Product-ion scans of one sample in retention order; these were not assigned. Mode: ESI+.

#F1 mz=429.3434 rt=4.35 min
(91.056 22) (100.113 25) (102.063 15) (107.084 20) (125.096 35) (143.116 28) (171.102 79) (178.125 24) (225.132 16) (227.129 100) (245.139 63) (311.205 24) (415.235 19) (427.256 18).

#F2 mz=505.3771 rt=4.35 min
(107.085 37) (121.069 51) (190.040 41) (197.099 42) (197.117 55) (241.163 47) (245.068 40) (251.120 57) (275.128 38) (287.170 42) (289.186 45) (463.267 42) (503.266 43) (503.294 100).

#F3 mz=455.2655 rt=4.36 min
(97.101 10) (107.085 12) (125.094 26) (153.022 10) (153.093 10) (171.103 16) (194.113 12) (209.045 12) (211.094 100) (212.093 10) (245.072 10) (245.136 45) (267.118 66) (268.123 13).

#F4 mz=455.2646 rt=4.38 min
(109.028 31) (159.054 37) (161.112 31) (166.126 36) (171.101 61) (172.112 31) (211.094 100) (245.136 54) (248.122 32) (253.064 36) (267.122 79) (269.127 36) (301.095 40) (453.276 51).

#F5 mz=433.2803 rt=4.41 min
(97.100 10) (105.069 5) (107.084 15) (117.070 5) (125.097 23) (171.102 47) (172.105 9) (189.113 6) (227.128 100) (228.131 11) (245.139 43) (397.220 12) (415.232 15) (431.253 7).

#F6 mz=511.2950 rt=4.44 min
(171.081 35) (191.101 39) (251.147 35) (267.122 100) (267.165 41) (295.163 46) (299.130 44) (323.152 55) (339.131 44) (361.200 41) (441.208 33) (491.296 42) (509.281 41) (509.321 40).

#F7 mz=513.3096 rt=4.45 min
(107.091 24) (127.075 15) (160.084 17) (160.112 14) (165.092 14) (197.126 19) (202.130 13) (223.134 20) (267.118 32) (292.737 15) (295.151 20) (305.170 15) (441.211 20) (511.253 100).

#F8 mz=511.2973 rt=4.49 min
(95.085 47) (131.084 63) (159.114 64) (166.118 62) (167.068 60) (184.074 100) (193.086 48) (263.092 55) (264.225 47) (435.265 65) (441.199 73) (508.292 46) (509.245 81) (509.291 90).

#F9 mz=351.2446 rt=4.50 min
(93.067 49) (95.046 34) (123.075 35) (129.067 100) (167.070 31) (191.084 36) (196.155 37) (206.007 34) (206.158 33) (223.127 35) (333.201 31) (338.858 35) (344.914 35) (349.198 86).

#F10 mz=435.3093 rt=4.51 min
(134.039 39) (158.130 45) (177.083 41) (194.114 43) (205.009 37) (245.144 41) (274.163 37) (281.154 41) (281.193 38) (416.247 47) (417.259 44) (433.224 100) (433.259 89) (433.345 39).

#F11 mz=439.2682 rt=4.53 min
(58.983 38) (146.062 38) (147.003 40) (178.085 37) (209.109 38) (215.111 47) (223.072 41) (233.084 37) (247.146 37) (380.239 40) (436.269 74) (437.209 61) (437.247 100) (437.281 71).

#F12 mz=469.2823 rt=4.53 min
(113.005 37) (125.097 38) (157.104 49) (177.054 47) (194.130 43) (211.100 47) (225.107 47) (247.131 76) (267.132 79) (273.103 53) (281.143 46) (410.270 46) (467.224 100) (467.260 60).

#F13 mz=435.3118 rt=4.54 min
(93.080 22) (175.078 22) (179.116 22) (209.129 39) (233.129 24) (252.066 26) (372.043 25) (378.233 28) (393.174 23) (397.226 24) (417.253 26) (419.242 27) (433.216 56) (433.255 100).

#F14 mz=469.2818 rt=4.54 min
(96.951 67) (99.045 80) (121.069 66) (153.066 66) (185.118 100) (211.087 78) (213.050 78) (227.129 69) (239.103 74) (255.118 79) (267.117 79) (281.135 100) (305.158 67) (467.222 100).

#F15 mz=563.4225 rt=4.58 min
(160.054 20) (223.135 24) (245.137 24) (249.138 27) (251.120 43) (255.115 20) (265.138 26) (292.163 22) (307.188 26) (309.108 20) (335.180 21) (545.334 26) (560.309 21) (561.345 100).

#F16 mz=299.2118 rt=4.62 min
(91.048 17) (93.069 14) (122.064 15) (128.061 14) (149.132 18) (163.056 14) (179.089 15) (180.933 14) (205.072 13) (211.049 14) (240.233 100) (241.235 21) (247.095 15) (254.257 14).

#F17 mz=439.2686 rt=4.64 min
(105.068 39) (111.081 41) (119.052 36) (133.100 64) (167.107 40) (173.066 45) (178.114 35) (179.113 34) (184.100 34) (229.146 37) (279.240 36) (295.315 38) (436.238 45) (436.272 100).

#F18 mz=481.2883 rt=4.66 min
(109.065 54) (121.069 55) (132.080 100) (176.103 60) (179.164 65) (194.136 54) (207.110 83) (258.125 67) (289.142 56) (332.294 60) (357.272 55) (425.728 59) (437.267 65) (479.254 93).

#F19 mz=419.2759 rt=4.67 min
(63.095 39) (114.053 38) (121.047 41) (131.054 36) (161.062 39) (163.123 59) (172.997 36) (181.123 39) (227.128 51) (233.109 49) (262.202 38) (363.209 36) (417.223 100) (417.258 38).

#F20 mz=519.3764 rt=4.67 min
(155.850 48) (162.101 38) (177.085 43) (216.092 39) (263.233 39) (267.165 79) (291.188 42) (293.171 45) (343.184 52) (421.255 41) (431.285 43) (461.284 42) (502.325 45) (517.307 100).

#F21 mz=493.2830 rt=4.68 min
(125.091 21) (159.079 26) (163.110 22) (165.046 20) (166.161 19) (179.004 18) (193.007 19) (245.052 18) (249.111 100) (250.107 24) (305.134 65) (306.145 60) (491.254 44) (491.294 63).

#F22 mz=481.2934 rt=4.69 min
(99.046 37) (121.098 51) (125.044 37) (201.088 39) (250.140 36) (265.139 44) (291.157 47) (383.195 54) (392.204 42) (429.289 39) (437.259 51) (438.276 36) (447.159 34) (479.298 100).

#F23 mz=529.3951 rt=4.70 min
(99.042 68) (111.051 62) (119.086 80) (125.064 90) (132.092 95) (249.106 85) (276.133 72) (277.176 77) (293.174 81) (297.146 63) (335.199 61) (515.286 80) (527.266 77) (527.328 100).

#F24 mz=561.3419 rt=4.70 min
(111.081 35) (133.101 37) (163.074 33) (167.098 33) (177.055 37) (213.113 60) (227.126 31) (363.214 44) (445.248 36) (447.275 57) (448.276 35) (465.261 35) (559.313 75) (561.343 100).

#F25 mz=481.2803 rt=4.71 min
(91.058 44) (111.098 45) (123.077 89) (147.133 45) (153.095 47) (158.110 45) (189.036 64) (206.116 46) (216.138 69) (259.133 46) (289.176 56) (327.159 48) (479.251 100) (479.295 77).

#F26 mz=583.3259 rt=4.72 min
(184.076 47) (204.978 37) (259.024 53) (364.213 44) (395.169 100) (409.185 38) (409.251 47) (437.228 47) (494.274 41) (563.329 39) (581.321 59) (581.334 67) (581.359 62) (583.329 79).

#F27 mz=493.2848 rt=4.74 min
(133.101 50) (143.086 59) (157.103 41) (171.117 54) (233.154 40) (249.111 89) (267.170 39) (305.132 45) (375.201 37) (433.277 41) (447.241 52) (473.283 42) (491.244 95) (491.293 100).

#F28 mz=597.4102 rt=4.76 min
(109.065 38) (151.111 36) (157.098 27) (165.087 31) (174.098 32) (207.135 30) (227.131 34) (283.144 36) (380.196 42) (381.232 35) (397.234 31) (577.326 33) (595.278 42) (595.344 100).

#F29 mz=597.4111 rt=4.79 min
(113.067 39) (121.066 38) (149.098 50) (153.091 47) (167.071 44) (193.082 44) (246.159 41) (347.183 42) (407.234 49) (409.259 48) (563.314 39) (579.360 44) (594.324 40) (595.342 100).

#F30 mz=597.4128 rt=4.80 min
(107.089 51) (159.116 50) (211.093 62) (221.112 63) (308.119 65) (391.240 60) (409.172 57) (409.273 70) (423.199 100) (424.198 62) (425.211 50) (439.211 52) (579.348 80) (595.344 50).

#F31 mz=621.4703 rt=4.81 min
(161.096 20) (184.076 19) (195.032 23) (227.167 20) (277.174 30) (305.168 22) (333.209 22) (335.171 18) (407.215 22) (415.237 19) (433.262 19) (535.269 23) (618.354 20) (619.373 100).

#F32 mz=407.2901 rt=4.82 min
(93.044 14) (107.085 11) (111.042 14) (117.065 8) (121.040 100) (121.101 6) (129.074 5) (145.100 7) (149.096 5) (215.177 6) (372.254 5) (389.242 16) (390.248 11) (405.228 5).

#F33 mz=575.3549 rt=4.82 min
(121.064 32) (125.096 74) (153.093 25) (157.086 43) (171.102 47) (213.112 51) (227.126 100) (336.233 24) (369.190 34) (383.206 25) (387.204 37) (397.220 24) (539.291 29) (573.312 27).

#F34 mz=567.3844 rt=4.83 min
(123.079 35) (243.123 28) (249.110 27) (283.094 25) (363.247 26) (367.184 22) (523.349 32) (550.308 30) (551.340 23) (563.356 25) (564.359 64) (565.259 38) (565.301 47) (565.367 100).

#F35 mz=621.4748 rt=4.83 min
(151.035 33) (233.120 30) (249.144 33) (311.147 36) (323.147 34) (323.176 30) (350.205 29) (381.189 36) (431.164 31) (436.215 33) (487.718 29) (506.265 33) (618.363 41) (619.380 100).

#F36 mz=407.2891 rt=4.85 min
(93.044 12) (101.059 12) (111.045 16) (121.041 100) (122.047 11) (144.095 12) (153.073 11) (159.120 10) (175.112 11) (201.155 12) (234.112 11) (279.157 13) (380.662 11) (389.244 39).

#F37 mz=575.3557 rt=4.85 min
(153.089 47) (171.096 52) (199.095 49) (213.112 46) (227.126 100) (245.137 30) (351.182 36) (387.200 33) (388.210 42) (461.245 36) (479.253 31) (559.370 39) (573.297 43) (573.356 34).

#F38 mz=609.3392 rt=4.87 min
(121.069 43) (121.103 43) (171.100 50) (175.073 44) (209.079 78) (227.129 66) (251.129 44) (283.131 53) (295.227 54) (317.167 39) (407.211 44) (427.273 43) (607.303 57) (607.357 100).

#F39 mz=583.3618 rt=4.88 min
(125.095 42) (197.082 38) (211.096 38) (213.112 91) (221.122 36) (227.128 44) (277.185 41) (395.204 55) (396.214 48) (409.217 57) (423.189 46) (437.213 59) (523.197 39) (581.325 100).

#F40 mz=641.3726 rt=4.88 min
(107.046 50) (109.103 55) (121.102 52) (125.098 60) (157.094 50) (189.093 41) (211.096 44) (227.133 55) (245.146 48) (336.216 53) (369.149 42) (453.247 56) (513.265 42) (639.334 100).

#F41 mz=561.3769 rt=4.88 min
(111.083 39) (125.096 49) (139.075 45) (157.087 53) (171.102 100) (213.115 44) (227.130 46) (228.127 38) (245.141 30) (369.226 40) (373.221 58) (387.245 32) (445.256 31) (543.320 34).

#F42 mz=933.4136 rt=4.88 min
(136.080 77) (137.062 84) (177.062 70) (201.127 89) (261.135 74) (273.781 61) (343.141 84) (369.159 62) (427.244 58) (463.132 86) (503.268 70) (542.206 70) (583.312 100) (740.253 64).

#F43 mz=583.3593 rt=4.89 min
(135.080 36) (157.090 31) (165.089 38) (169.096 28) (171.109 35) (181.081 25) (213.111 52) (227.125 44) (233.078 25) (334.200 32) (395.203 100) (409.217 51) (423.205 37) (581.331 74).

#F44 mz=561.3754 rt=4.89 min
(125.096 49) (157.085 27) (171.102 52) (213.113 54) (227.129 100) (245.137 31) (373.225 34) (383.200 29) (387.239 30) (401.223 30) (505.314 27) (525.299 28) (544.319 25) (559.324 53).

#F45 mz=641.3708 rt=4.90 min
(119.086 48) (157.104 58) (169.047 44) (174.135 43) (223.105 49) (267.135 53) (289.179 44) (317.208 43) (331.191 49) (395.229 45) (403.205 62) (457.264 74) (638.392 44) (639.327 100).

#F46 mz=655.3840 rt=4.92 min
(151.079 32) (171.102 44) (267.121 32) (323.236 36) (345.163 37) (349.192 42) (401.227 31) (415.234 32) (437.212 30) (467.227 68) (494.258 33) (609.327 31) (652.366 100) (653.353 78).

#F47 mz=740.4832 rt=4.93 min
(95.086 75) (171.104 50) (211.091 63) (227.133 62) (281.137 64) (331.188 57) (420.191 53) (539.306 65) (540.304 75) (582.297 77) (609.293 54) (665.411 55) (737.385 100) (738.402 87).

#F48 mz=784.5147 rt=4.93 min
(125.099 66) (147.075 72) (149.091 81) (184.075 62) (219.105 83) (239.137 80) (369.201 68) (409.223 66) (421.227 79) (425.211 65) (525.259 70) (583.324 73) (584.339 75) (781.419 100).

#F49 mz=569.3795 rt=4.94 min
(195.099 34) (227.130 51) (249.144 37) (266.140 39) (267.158 35) (273.195 31) (337.200 35) (369.226 34) (381.229 89) (409.218 59) (509.341 32) (566.366 37) (567.315 100) (567.349 50).

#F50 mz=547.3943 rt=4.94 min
(97.099 58) (107.088 81) (145.101 41) (171.101 61) (245.136 40) (277.139 50) (295.190 46) (345.196 41) (359.241 55) (369.226 100) (387.235 79) (435.226 40) (529.336 40) (531.314 44).

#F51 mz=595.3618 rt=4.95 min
(107.091 41) (157.087 39) (209.078 54) (209.116 49) (219.148 31) (233.151 33) (323.174 42) (351.209 48) (352.220 31) (369.221 40) (373.203 38) (423.216 48) (493.253 34) (593.328 100).

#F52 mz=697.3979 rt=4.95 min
(105.070 41) (125.097 45) (145.103 48) (205.118 50) (211.095 49) (251.132 50) (293.144 40) (352.222 39) (367.201 48) (386.188 45) (437.215 56) (437.248 76) (695.317 51) (695.414 100).

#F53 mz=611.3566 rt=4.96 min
(107.087 13) (111.080 17) (125.095 17) (157.086 12) (171.099 19) (211.096 26) (213.115 13) (227.128 14) (423.198 100) (424.204 17) (437.210 37) (438.219 14) (609.314 17) (609.353 12).

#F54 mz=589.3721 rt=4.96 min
(111.079 18) (125.096 27) (153.091 26) (157.084 17) (171.102 35) (213.112 38) (227.128 100) (245.137 15) (365.196 13) (383.207 31) (397.222 23) (401.219 18) (415.231 23) (554.306 14).

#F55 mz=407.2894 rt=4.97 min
(120.968 8) (121.040 100) (122.042 16) (133.055 9) (141.065 8) (155.143 14) (176.053 9) (181.118 8) (182.125 8) (190.114 8) (205.200 9) (389.242 71) (390.243 29) (405.228 12).

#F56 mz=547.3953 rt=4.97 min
(97.061 33) (125.095 33) (233.073 41) (249.110 44) (263.159 37) (281.147 34) (293.174 46) (293.215 35) (319.188 43) (321.128 38) (387.241 61) (393.201 38) (531.342 69) (545.338 100).

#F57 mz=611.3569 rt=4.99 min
(111.083 21) (125.098 24) (197.078 22) (209.052 21) (211.094 59) (227.132 31) (235.089 20) (423.199 100) (424.198 36) (437.220 53) (438.222 28) (451.234 27) (609.318 35) (609.351 21).

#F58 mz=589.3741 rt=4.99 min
(125.096 26) (153.093 22) (157.084 24) (171.105 44) (213.113 19) (214.115 15) (227.128 100) (333.196 17) (383.210 36) (384.207 19) (397.222 17) (401.219 26) (415.235 22) (572.318 17).

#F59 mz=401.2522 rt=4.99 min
(101.061 84) (107.986 14) (111.044 100) (129.058 17) (153.090 18) (183.101 55) (185.118 19) (195.096 18) (196.116 14) (201.112 77) (255.158 27) (257.101 16) (266.207 15) (399.214 17).

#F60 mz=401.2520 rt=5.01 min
(58.948 15) (95.088 15) (101.060 55) (111.044 100) (129.051 25) (165.088 17) (166.085 16) (183.100 31) (201.112 51) (240.128 15) (251.186 15) (273.176 16) (286.258 18) (294.237 16).

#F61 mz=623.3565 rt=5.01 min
(125.097 36) (169.079 27) (171.100 34) (209.078 100) (227.130 44) (251.126 30) (423.197 26) (435.196 58) (436.204 41) (437.213 52) (620.315 25) (620.370 37) (621.328 47) (621.366 33).

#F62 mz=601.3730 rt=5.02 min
(117.076 21) (125.096 17) (171.103 59) (204.122 20) (227.128 77) (397.222 35) (411.225 22) (413.217 26) (414.217 24) (437.221 21) (583.307 22) (597.321 22) (598.329 100) (599.342 48).

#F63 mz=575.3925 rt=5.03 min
(97.102 25) (107.084 22) (125.095 64) (135.079 21) (153.091 31) (171.101 83) (227.128 100) (245.138 62) (369.226 44) (370.232 20) (387.236 66) (388.240 24) (397.222 23) (539.321 31).

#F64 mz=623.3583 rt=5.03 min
(125.096 35) (137.092 44) (209.079 73) (227.130 41) (249.106 36) (251.126 37) (311.149 44) (359.192 36) (435.197 100) (437.212 67) (448.236 42) (621.324 55) (621.356 41) (621.392 100).

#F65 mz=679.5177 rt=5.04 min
(125.011 50) (184.072 100) (227.126 58) (283.131 55) (333.207 58) (336.212 48) (395.241 52) (413.296 50) (461.286 50) (563.356 54) (631.337 59) (677.327 79) (677.344 61) (677.386 97).

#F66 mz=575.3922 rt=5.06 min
(96.089 24) (109.067 24) (109.101 37) (153.096 43) (171.101 73) (172.104 28) (191.102 20) (227.129 100) (228.133 22) (268.196 21) (375.210 21) (387.236 31) (388.247 22) (573.313 24).

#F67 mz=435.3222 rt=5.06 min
(48.997 12) (95.050 15) (121.039 100) (164.082 12) (209.058 15) (214.042 14) (234.127 14) (235.068 13) (263.089 13) (265.144 22) (283.138 13) (417.274 81) (432.509 15) (433.264 19).

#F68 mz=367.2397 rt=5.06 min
(123.076 16) (180.102 10) (181.158 11) (185.129 10) (186.040 10) (195.104 10) (202.096 12) (204.094 10) (235.760 10) (236.274 10) (241.137 12) (268.264 100) (309.188 11) (365.227 18).

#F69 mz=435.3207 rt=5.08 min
(107.086 34) (121.039 100) (121.060 27) (161.094 36) (176.077 31) (219.151 27) (234.233 26) (251.123 33) (267.100 33) (307.188 30) (375.242 36) (417.269 87) (418.257 38) (433.261 64).

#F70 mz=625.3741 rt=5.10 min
(125.097 14) (135.079 5) (171.101 16) (193.083 5) (211.094 42) (212.096 5) (227.127 20) (415.236 11) (416.227 5) (437.214 100) (438.217 24) (439.220 6) (455.212 5) (623.311 5).

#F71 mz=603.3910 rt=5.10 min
(97.100 12) (107.085 20) (125.097 48) (135.080 11) (153.091 23) (171.102 64) (227.129 100) (228.130 16) (245.140 10) (379.210 12) (397.222 61) (398.226 12) (415.231 66) (567.318 19).

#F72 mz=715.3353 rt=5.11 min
(117.034 10) (137.059 15) (145.028 52) (146.031 14) (149.061 6) (150.063 3) (175.078 5) (177.054 100) (178.057 10) (189.090 6) (204.113 3) (311.088 5) (713.375 3) (713.417 5).

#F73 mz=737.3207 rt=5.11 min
(107.082 74) (137.060 77) (177.051 75) (181.082 69) (199.037 70) (227.128 70) (267.129 62) (275.144 64) (369.188 65) (379.210 64) (493.247 68) (543.200 100) (549.258 84) (735.417 92).

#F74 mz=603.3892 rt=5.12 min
(97.100 13) (107.085 20) (125.096 41) (135.081 14) (153.091 22) (171.102 52) (227.127 100) (228.133 29) (379.216 15) (397.223 46) (415.233 38) (416.231 13) (567.313 12) (601.379 14).

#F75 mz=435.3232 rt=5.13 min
(93.049 23) (104.917 15) (121.040 100) (122.037 20) (146.882 14) (170.101 14) (267.156 13) (294.209 13) (375.216 15) (403.153 14) (417.273 64) (418.275 51) (433.223 28) (433.251 20).

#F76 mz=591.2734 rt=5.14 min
(119.088 30) (122.037 44) (137.060 100) (145.032 37) (151.116 30) (160.049 34) (189.088 41) (191.102 42) (203.106 31) (205.048 88) (206.050 50) (247.059 39) (551.376 31) (589.315 31).

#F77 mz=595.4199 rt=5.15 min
(115.054 21) (137.056 43) (181.083 24) (309.188 25) (351.219 27) (353.191 27) (409.223 28) (425.311 21) (451.289 21) (551.375 100) (552.381 73) (558.293 22) (592.358 22) (593.330 26).

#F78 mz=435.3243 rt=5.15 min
(84.032 15) (109.063 14) (109.097 14) (116.009 17) (121.039 100) (131.089 14) (150.149 15) (161.089 15) (259.168 17) (261.140 15) (303.714 18) (417.281 60) (418.274 22) (433.248 48).

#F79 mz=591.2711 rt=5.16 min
(115.055 31) (122.035 40) (137.061 100) (175.072 61) (189.101 32) (205.051 75) (206.053 29) (227.129 33) (247.060 35) (375.178 30) (401.229 29) (451.297 32) (551.375 82) (589.336 36).

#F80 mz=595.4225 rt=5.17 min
(109.100 33) (125.100 42) (171.101 98) (181.090 35) (211.097 53) (245.138 39) (267.153 34) (353.195 100) (354.195 39) (409.213 39) (551.377 68) (552.380 47) (591.296 34) (593.335 91).

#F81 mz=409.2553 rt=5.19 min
(95.084 54) (95.893 54) (105.074 61) (110.982 59) (121.102 53) (137.058 53) (151.074 57) (159.114 66) (209.080 100) (212.111 64) (224.136 57) (254.182 52) (332.181 54) (345.098 64).

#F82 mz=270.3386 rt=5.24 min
(92.059 30) (93.036 33) (93.998 27) (117.066 28) (130.011 26) (131.079 29) (150.981 26) (153.014 26) (153.090 33) (158.192 100) (159.186 31) (171.117 25) (195.082 26) (227.807 25).

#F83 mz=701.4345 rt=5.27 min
(107.089 100) (123.117 68) (125.061 59) (125.095 78) (160.089 68) (265.174 60) (277.177 64) (319.151 76) (365.110 59) (373.244 60) (391.270 59) (539.306 68) (699.361 89) (699.436 89).

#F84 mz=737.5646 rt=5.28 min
(161.095 52) (187.165 43) (229.142 49) (291.203 59) (293.214 52) (332.225 49) (335.184 54) (353.193 56) (393.218 41) (594.337 45) (733.440 59) (734.447 52) (734.884 66) (735.444 100).

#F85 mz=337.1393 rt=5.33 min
(105.030 54) (120.964 26) (124.041 29) (135.042 27) (147.981 30) (149.072 28) (160.993 55) (161.998 27) (165.998 31) (179.003 26) (180.002 100) (207.096 26) (279.253 26) (335.003 26).

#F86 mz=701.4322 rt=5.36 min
(107.083 35) (121.064 35) (125.092 34) (154.097 38) (163.109 36) (171.093 42) (189.085 37) (195.122 36) (337.106 68) (387.211 48) (467.308 33) (539.317 100) (699.405 42) (699.436 38).

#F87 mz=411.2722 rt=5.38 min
(56.064 88) (145.099 95) (147.114 92) (187.178 95) (201.155 86) (215.183 81) (225.117 88) (228.137 83) (229.157 83) (255.172 97) (304.281 86) (309.030 81) (319.248 85) (409.253 100).

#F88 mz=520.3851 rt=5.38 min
(98.983 14) (100.879 8) (121.069 9) (122.060 8) (124.999 29) (161.100 12) (184.073 100) (185.075 16) (185.972 8) (259.168 8) (375.251 8) (417.267 9) (517.298 13) (518.328 15).

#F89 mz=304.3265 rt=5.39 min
(91.053 36) (91.072 10) (92.056 10) (103.057 12) (121.101 11) (134.080 11) (141.072 10) (144.076 10) (144.975 11) (147.092 10) (173.055 9) (212.238 100) (213.238 23) (284.085 12).

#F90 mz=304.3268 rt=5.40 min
(80.931 10) (90.923 10) (91.054 20) (92.058 10) (122.958 9) (130.061 9) (143.073 9) (147.082 10) (147.119 9) (163.112 13) (165.117 9) (212.169 10) (212.237 100) (245.149 10).

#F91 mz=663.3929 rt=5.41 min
(119.089 41) (192.102 48) (209.118 44) (249.110 74) (254.122 39) (319.201 40) (337.110 38) (350.263 35) (351.219 96) (361.203 44) (475.229 73) (476.248 61) (660.387 100) (661.374 56).

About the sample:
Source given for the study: LapTop
Acquired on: maXis
Study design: 47 runs from 96-well plate positions, measured on a maXis instrument.
Study: LapTop v2
